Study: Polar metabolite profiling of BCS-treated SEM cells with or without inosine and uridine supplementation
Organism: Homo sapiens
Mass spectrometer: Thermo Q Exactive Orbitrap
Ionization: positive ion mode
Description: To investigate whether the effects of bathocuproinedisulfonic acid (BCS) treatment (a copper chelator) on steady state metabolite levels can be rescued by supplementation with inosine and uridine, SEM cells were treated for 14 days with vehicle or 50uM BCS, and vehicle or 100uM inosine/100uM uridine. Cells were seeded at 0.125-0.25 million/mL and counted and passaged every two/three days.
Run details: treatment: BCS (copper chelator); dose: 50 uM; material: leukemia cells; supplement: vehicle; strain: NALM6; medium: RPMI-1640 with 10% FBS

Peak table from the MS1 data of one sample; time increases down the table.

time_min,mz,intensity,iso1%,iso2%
10.00,396.094,1.4e5,-,-
10.00,379.087,1.3e5,-,-
10.00,356.082,1.2e5,-,-
10.00,297.021,1.0e5,-,-
10.00,124.039,1.0e5,-,-
10.00,463.071,8.8e4,-,-
10.00,131.118,8.7e4,-,-
10.00,308.098,8.6e4,-,-
10.00,482.996,8.6e4,-,-
10.00,400.305,7.2e4,-,-
10.02,393.102,5.1e5,-,-
10.02,252.993,3.6e5,-,-
10.02,448.119,2.1e5,-,-
10.02,274.055,2.1e5,-,-
10.02,389.080,1.4e5,-,-
10.02,228.050,1.2e5,-,-
10.02,438.095,1.1e5,-,-
10.02,241.032,1.1e5,-,-
10.02,381.102,1.0e5,-,-
10.02,240.050,9.4e4,-,-
10.02,351.075,9.3e4,-,-
10.04,275.039,7.3e5,-,-
10.04,304.066,6.1e5,13,-
10.04,213.039,2.4e5,-,-
10.04,332.061,2.1e5,-,-
10.04,403.084,1.7e5,-,-
10.04,167.034,1.7e5,-,-
10.04,458.022,1.6e5,-,-
10.04,446.022,1.4e5,-,-
10.04,469.000,1.4e5,-,-
10.04,411.113,1.3e5,-,-
10.04,265.055,1.2e5,-,-
10.04,361.076,1.2e5,-,-
10.04,424.108,1.1e5,-,-
10.04,462.978,1.0e5,-,-
10.04,113.023,8.5e4,-,-
10.04,233.065,8.2e4,-,-
10.04,197.045,7.4e4,-,-
10.06,447.018,4.9e5,-,-
10.06,219.050,4.7e5,-,-
10.06,249.060,3.7e5,-,-
10.06,441.066,3.4e5,-,-
10.06,349.087,2.4e5,-,-
10.06,331.077,1.7e5,-,-
10.06,286.055,1.4e5,-,-
10.06,470.114,1.2e5,-,-
10.06,343.040,1.1e5,-,-
10.06,225.039,1.1e5,-,-
10.06,123.092,1.0e5,-,-
10.06,282.082,9.9e4,-,-
10.06,189.039,8.1e4,-,-
10.06,139.039,7.8e4,-,-
10.06,164.055,7.0e4,-,-
10.08,334.076,6.6e5,-,-
10.08,338.071,2.4e5,-,-
10.08,313.066,2.1e5,-,-
10.08,201.039,2.0e5,-,-
10.08,356.058,1.3e5,-,-
10.08,476.033,1.2e5,-,-
10.08,345.081,1.1e5,-,-
10.10,405.009,4.4e5,-,-
10.10,258.060,2.4e5,-,-
10.10,295.065,2.2e5,-,-
10.10,291.032,1.1e5,-,-
10.10,189.051,9.3e4,-,-
10.10,163.112,7.4e4,-,-
10.12,335.058,3.9e5,-,-
10.12,584.088,2.7e5,-,-
10.12,191.019,1.9e5,-,-
10.12,426.090,1.9e5,-,-
10.12,422.035,1.7e5,-,-
10.12,155.034,1.3e5,-,-
10.12,403.118,9.8e4,-,-
10.12,251.095,7.6e4,-,-
10.14,303.047,5.6e5,-,-
10.14,330.102,2.1e5,-,-
10.14,165.051,1.7e5,-,-
10.14,286.076,1.5e5,-,-
10.14,452.103,1.4e5,-,-
10.14,564.920,9.2e4,-,-
10.14,358.367,7.7e4,-,-
10.14,128.143,7.4e4,-,-
10.16,303.082,5.6e5,-,-
10.16,363.092,4.1e5,-,-
10.16,231.097,4.1e5,-,-
10.16,627.948,3.5e5,30,-
10.16,277.102,2.5e5,-,-
10.16,213.087,2.0e5,-,-
10.16,200.040,1.9e5,-,-
10.16,137.065,1.7e5,-,-
10.16,426.068,1.3e5,-,-
10.16,463.097,1.1e5,-,-
10.16,241.067,1.1e5,-,-
10.16,526.431,9.8e4,-,-
10.16,285.071,9.7e4,-,-
10.16,436.108,8.1e4,-,-
10.17,337.171,4.6e5,-,-
10.17,333.093,2.3e5,-,-
10.17,176.038,1.3e5,-,-
10.17,81.998,1.0e5,-,-
10.17,265.103,7.6e4,-,-
10.17,124.024,7.0e4,-,-
10.17,175.148,6.6e4,-,-
10.19,261.060,3.9e5,-,-
10.19,759.974,2.3e5,-,-
10.19,231.050,1.2e5,-,-
10.19,280.066,1.1e5,-,-
10.21,348.070,3.8e5,-,-
10.21,589.009,1.7e5,-,-
10.21,746.097,1.6e5,-,-
10.21,160.097,8.1e4,-,-
10.23,364.065,8.2e5,-,-
10.23,336.325,2.7e5,-,-
10.23,551.953,1.4e5,-,-
10.23,209.154,1.3e5,-,-
10.23,308.063,9.8e4,-,-
10.23,138.018,8.6e4,-,-
10.23,213.160,8.5e4,-,-
10.23,399.104,7.8e4,-,-
10.25,408.079,1.1e5,-,-
10.25,507.963,1.0e5,-,-
10.25,563.921,9.4e4,-,-
10.25,178.950,9.2e4,-,-
10.27,428.106,4.1e5,-,-
10.27,546.999,2.2e5,-,-
10.27,152.056,1.8e5,-,-
10.27,525.030,9.1e4,-,-
10.27,438.220,7.1e4,-,-
10.27,335.072,6.6e4,-,-
10.29,381.082,5.9e5,-,-
10.29,195.977,2.1e5,-,-
10.29,308.098,1.2e5,-,-
10.29,237.196,6.6e4,-,-
10.31,102.128,5.7e5,-,-
10.31,134.039,2.2e5,-,-
10.31,214.099,9.7e4,-,-
10.31,803.990,8.1e4,-,-
10.31,163.133,7.1e4,-,-
10.31,212.055,6.6e4,-,-
10.33,74.024,7.7e5,-,-
10.33,178.048,2.4e5,-,-
10.33,200.067,1.5e5,-,-
10.33,70.029,1.3e5,-,-
10.33,172.116,9.4e4,-,-
10.33,514.385,9.1e4,-,-
10.33,758.566,7.2e4,-,-
10.35,353.093,9.2e5,13,-
10.35,131.045,7.7e5,-,-
10.35,706.014,5.1e5,33,22
10.35,156.026,2.6e5,-,-
10.35,157.061,2.5e5,-,-
10.35,319.113,1.5e5,-,-
10.35,190.050,1.4e5,-,-
10.35,135.042,1.4e5,-,-
10.35,87.055,1.0e5,-,-
10.35,184.081,1.0e5,-,-
10.35,175.148,9.0e4,-,-
10.35,200.184,8.1e4,-,-
10.35,280.100,8.1e4,-,-
10.35,349.063,8.0e4,-,-
10.35,154.086,7.9e4,-,-
10.35,158.081,7.4e4,-,-
10.37,215.006,3.5e5,-,-
10.37,375.075,2.1e5,-,-
10.37,261.036,2.0e5,-,-
10.37,175.071,1.4e5,-,-
10.37,333.057,1.3e5,-,-
10.37,344.227,8.3e4,-,-
10.37,398.073,7.9e4,-,-
10.37,141.066,7.8e4,-,-
10.37,161.165,7.6e4,-,-
10.37,81.045,7.5e4,-,-
10.39,283.018,1.5e5,-,-
10.41,127.039,1.8e5,-,-
10.41,247.056,1.7e5,-,-
10.41,225.016,1.5e5,-,-
10.41,482.405,1.2e5,-,-
10.41,420.319,8.8e4,-,-
10.41,189.196,7.4e4,-,-
10.41,155.081,7.3e4,-,-
10.43,230.077,1.3e5,-,-
10.43,214.099,1.1e5,-,-
10.43,128.143,1.1e5,-,-
10.43,295.211,1.0e5,-,-
10.43,735.571,1.0e5,-,-
10.43,454.119,8.6e4,-,-
10.43,458.307,7.7e4,-,-
10.43,318.080,7.0e4,-,-
10.44,391.043,5.5e5,17,-
10.44,202.035,3.5e5,-,-
10.44,243.073,2.7e5,-,-
10.44,844.434,9.2e4,-,-
10.44,242.175,8.3e4,-,-
10.44,240.060,8.0e4,-,-
10.44,477.368,7.1e4,-,-
10.44,384.295,7.1e4,-,-
10.44,349.075,6.9e4,-,-
10.46,88.112,2.4e5,-,-
10.46,130.123,1.1e5,-,-
10.46,205.082,1.0e5,-,-
10.46,184.082,9.7e4,-,-
10.46,138.066,9.5e4,-,-
10.46,362.142,8.2e4,-,-
10.46,387.064,8.1e4,-,-
10.46,160.097,7.4e4,-,-
10.46,157.170,5.9e4,-,-
10.48,365.068,8.0e5,-,-
10.48,387.033,2.1e5,-,-
10.48,325.076,1.6e5,-,-
10.48,463.070,1.0e5,-,-
10.48,110.035,9.1e4,-,-
10.48,97.028,7.8e4,-,-
10.48,142.050,7.6e4,-,-
10.48,144.138,7.3e4,-,-
10.48,463.089,7.1e4,-,-
10.50,360.113,8.4e5,13,-
10.50,307.065,5.6e5,-,-
10.50,492.062,4.4e5,-,-
10.50,305.097,1.8e5,-,-
10.50,488.091,1.6e5,-,-
10.50,258.072,1.5e5,-,-
10.50,172.060,1.0e5,-,-
10.50,426.068,9.9e4,-,-
10.50,703.573,8.5e4,-,-
10.50,260.196,7.9e4,-,-
10.50,438.220,7.5e4,-,-
10.50,242.066,7.3e4,-,-
10.50,271.044,6.9e4,-,-
10.52,231.097,5.1e5,-,-
10.52,321.092,4.6e5,-,-
10.52,239.066,3.5e5,-,-
10.52,319.076,3.4e5,-,-
10.52,249.108,2.7e5,-,-
10.52,303.082,2.7e5,-,-
10.52,213.087,2.0e5,-,-
10.52,548.058,1.8e5,-,-
10.52,320.108,1.0e5,-,-
10.52,350.326,8.0e4,-,-
10.52,143.081,6.4e4,-,-
10.52,218.066,6.2e4,-,-
10.54,403.118,8.2e4,-,-
10.54,182.081,7.2e4,-,-
10.54,183.102,5.9e4,-,-
10.54,148.080,5.8e4,-,-
10.56,458.116,2.6e5,-,-
10.56,381.042,2.0e5,-,-
10.58,470.114,2.2e5,-,-
10.58,484.276,2.1e5,-,-
10.58,518.257,9.1e4,-,-
10.58,327.079,8.4e4,-,-
10.58,329.047,7.2e4,-,-
10.58,173.056,6.8e4,-,-
10.58,140.995,6.6e4,-,-
10.58,452.103,6.6e4,-,-
10.60,433.331,7.7e4,-,-
10.60,314.107,7.4e4,-,-
10.60,384.295,6.2e4,-,-
10.62,441.066,2.8e5,-,-
10.62,187.000,1.7e5,-,-
10.62,475.069,1.5e5,-,-
10.62,265.055,9.8e4,-,-
10.62,114.066,6.9e4,-,-
10.62,172.116,6.8e4,-,-
10.62,268.103,6.7e4,-,-
10.62,310.076,6.2e4,-,-
10.62,163.133,5.7e4,-,-
10.64,301.053,1.4e5,-,-
10.64,299.087,9.4e4,-,-
10.64,113.023,8.0e4,-,-
10.64,208.982,7.0e4,-,-
10.66,447.018,5.6e5,-,-
10.66,462.992,3.1e5,-,-
10.66,290.145,2.9e5,-,-
10.66,263.087,2.2e5,-,-
10.66,706.511,1.0e5,-,-
10.66,299.037,9.4e4,-,-
10.66,152.071,7.8e4,-,-
10.66,376.134,6.8e4,-,-
10.66,310.310,6.6e4,-,-
10.66,416.000,6.0e4,-,-
10.68,461.996,9.4e4,-,-
10.68,196.982,7.8e4,-,-
10.68,262.139,7.5e4,-,-
10.68,156.102,7.3e4,-,-
10.68,76.039,6.5e4,-,-
10.68,268.967,6.2e4,-,-
10.68,469.000,5.8e4,-,-
10.70,246.985,6.8e5,-,-
10.70,443.067,1.8e5,-,-
10.70,451.119,1.2e5,-,-
10.70,299.171,1.1e5,-,-
10.70,259.044,1.0e5,-,-
10.70,200.184,7.4e4,-,-
10.70,160.097,6.4e4,-,-
10.70,161.165,5.9e4,-,-
10.72,444.379,5.0e5,25,-
10.72,482.997,1.3e5,-,-
10.72,445.111,9.4e4,-,-
10.72,448.022,8.4e4,-,-
10.72,477.368,8.2e4,-,-
10.72,409.059,8.2e4,-,-
10.72,163.071,7.5e4,-,-
10.72,400.305,7.3e4,-,-
10.72,212.085,7.2e4,-,-
10.72,167.034,7.2e4,-,-
10.72,203.066,7.2e4,-,-
10.72,419.113,6.7e4,-,-
10.72,340.348,5.8e4,-,-
10.74,319.064,2.4e5,-,-
10.74,446.022,1.5e5,-,-
10.74,337.087,1.1e5,-,-
10.74,404.103,8.9e4,-,-
10.74,560.126,8.7e4,-,-
10.74,425.082,7.5e4,-,-
10.74,844.434,6.6e4,-,-
10.74,332.061,6.0e4,-,-
10.76,232.043,2.8e5,-,-
10.76,330.029,2.7e5,-,-
10.76,618.323,2.6e5,-,-
10.76,354.083,1.1e5,-,-
10.76,636.228,9.8e4,-,-
10.76,447.074,7.3e4,-,-
10.78,181.008,3.9e5,-,-
10.78,333.043,3.1e5,-,-
10.78,395.086,2.3e5,-,-
10.78,261.037,2.0e5,-,-
10.78,315.174,8.2e4,-,-
10.78,214.032,7.2e4,-,-
10.78,415.028,7.1e4,-,-
10.78,290.098,6.8e4,-,-
10.78,349.016,6.7e4,-,-
10.78,117.102,6.5e4,-,-
10.80,705.938,1.8e5,-,-
10.80,291.082,1.6e5,-,-
10.80,313.064,1.5e5,-,-
10.80,359.059,7.0e4,-,-
10.80,265.111,6.0e4,-,-
10.81,559.199,6.7e5,23,-
10.81,340.080,5.2e5,-,-
10.81,308.090,3.6e5,-,-
10.81,328.087,2.4e5,-,-
10.81,427.100,1.9e5,-,-
10.81,334.984,1.1e5,-,-
10.81,204.050,9.4e4,-,-
10.81,242.175,7.7e4,-,-
10.81,408.006,7.2e4,-,-
10.81,216.196,6.7e4,-,-
10.81,137.065,6.5e4,-,-
10.83,238.038,5.8e5,-,-
10.83,291.032,2.5e5,-,-
10.83,477.085,2.3e5,-,-
10.83,409.110,1.2e5,-,-
10.83,598.000,1.1e5,-,-
10.83,740.010,1.1e5,-,-
10.83,138.066,1.1e5,-,-
10.83,158.045,8.6e4,-,-
10.83,112.087,6.6e4,-,-
10.83,358.367,6.4e4,-,-
10.83,426.123,5.8e4,-,-
10.83,431.079,5.4e4,-,-
10.85,706.082,2.8e5,-,-
10.85,746.098,2.7e5,27,-
10.85,376.098,1.4e5,-,-
10.85,444.079,1.2e5,-,-
10.85,450.066,1.1e5,-,-
10.85,392.062,1.1e5,-,-
10.85,204.087,7.2e4,-,-
10.85,570.457,6.5e4,-,-
10.87,364.098,7.7e5,-,-
10.87,303.032,2.2e5,-,-
10.87,449.034,9.7e4,-,-
10.87,189.051,7.5e4,-,-
10.87,314.107,5.2e4,-,-
10.89,230.027,1.5e5,-,-
10.89,162.040,6.6e4,-,-
10.89,114.066,6.2e4,-,-
10.91,338.071,2.4e5,-,-
10.91,432.055,1.1e5,-,-
10.91,383.092,8.6e4,-,-
10.93,465.031,2.3e5,-,-
10.93,211.019,8.6e4,-,-
10.93,320.108,8.3e4,-,-
10.93,246.001,6.8e4,-,-
10.93,106.086,6.4e4,-,-
10.93,172.116,6.4e4,-,-
10.93,732.553,6.0e4,-,-
10.93,152.034,5.9e4,-,-
10.95,233.027,2.2e5,-,-
10.95,220.093,1.1e5,-,-
10.95,264.071,8.9e4,-,-
10.95,592.239,7.3e4,-,-
10.95,200.041,6.6e4,-,-
10.95,256.227,6.0e4,-,-
10.97,190.035,7.5e5,-,-
10.97,177.087,5.1e5,-,-
10.97,307.077,4.9e5,17,-
10.97,617.947,4.8e5,-,-
10.97,706.225,2.8e5,-,-
10.97,229.045,1.8e5,-,-
10.97,507.098,1.3e5,-,-
